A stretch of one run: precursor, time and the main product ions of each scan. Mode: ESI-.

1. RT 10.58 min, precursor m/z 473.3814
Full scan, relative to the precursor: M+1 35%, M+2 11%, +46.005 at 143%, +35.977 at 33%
(126.905 8), (219.086 19), (301.706 6), (338.307 6), (387.272 12)
(457.351 8), (457.361 10), (473.385 100)

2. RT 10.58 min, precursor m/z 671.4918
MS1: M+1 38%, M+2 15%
(116.928 19), (269.251 24), (281.248 14), (282.281 8), (284.259 7)
(611.326 7), (612.327 6), (671.491 100)

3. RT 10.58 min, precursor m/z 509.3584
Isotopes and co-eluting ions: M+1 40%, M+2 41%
(126.904 71), (363.185 95), (433.264 100)

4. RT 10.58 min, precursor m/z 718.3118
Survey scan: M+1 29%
(126.905 9), (169.086 9), (255.234 20), (284.295 12), (312.278 15)
(312.292 100), (313.295 40), (524.021 14), (578.248 12), (659.613 11)

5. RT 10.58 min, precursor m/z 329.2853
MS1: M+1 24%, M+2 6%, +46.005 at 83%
(283.262 2), (311.280 8), (313.258 5), (314.255 2), (329.288 100)

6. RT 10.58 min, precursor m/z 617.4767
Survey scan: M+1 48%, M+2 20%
(255.234 10), (363.186 100), (364.183 18), (365.182 12), (531.373 89)
(532.375 33), (601.453 62), (602.450 28), (603.459 11), (617.485 48)

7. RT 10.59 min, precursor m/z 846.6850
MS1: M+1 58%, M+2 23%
(126.905 62), (846.687 100)

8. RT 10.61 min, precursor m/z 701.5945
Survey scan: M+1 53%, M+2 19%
(312.291 2), (641.573 100), (642.576 49), (643.576 14)

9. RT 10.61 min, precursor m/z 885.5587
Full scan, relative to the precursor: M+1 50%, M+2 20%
(116.929 13), (126.905 22), (255.232 54), (351.217 100), (352.219 16)
(491.321 15), (569.298 17), (825.536 42), (826.543 26), (827.536 12)

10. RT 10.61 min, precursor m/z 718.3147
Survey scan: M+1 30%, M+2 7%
(312.290 100), (313.295 46), (314.296 9), (328.287 11)

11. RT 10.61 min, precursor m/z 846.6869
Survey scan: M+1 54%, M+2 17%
(126.904 59), (785.658 16), (846.682 100)

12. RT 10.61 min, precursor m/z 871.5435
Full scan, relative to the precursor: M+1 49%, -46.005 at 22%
(116.929 40), (126.905 34), (235.079 13), (255.229 25), (255.236 29)
(351.219 100), (783.489 14), (825.531 43), (826.539 24), (871.539 23)

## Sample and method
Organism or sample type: Asparagopsis taxiformis
Acquired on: Bruker timsTOF
Study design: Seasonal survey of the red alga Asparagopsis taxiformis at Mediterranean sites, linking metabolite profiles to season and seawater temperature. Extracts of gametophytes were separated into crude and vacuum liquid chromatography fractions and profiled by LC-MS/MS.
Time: Summer
Material: gametophyte thalli
Sampling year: 2022
Sample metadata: chromatography: Reversed phase; Phenomenex Kinetex C18 (50 x 2.1mm,1.7um)
Study: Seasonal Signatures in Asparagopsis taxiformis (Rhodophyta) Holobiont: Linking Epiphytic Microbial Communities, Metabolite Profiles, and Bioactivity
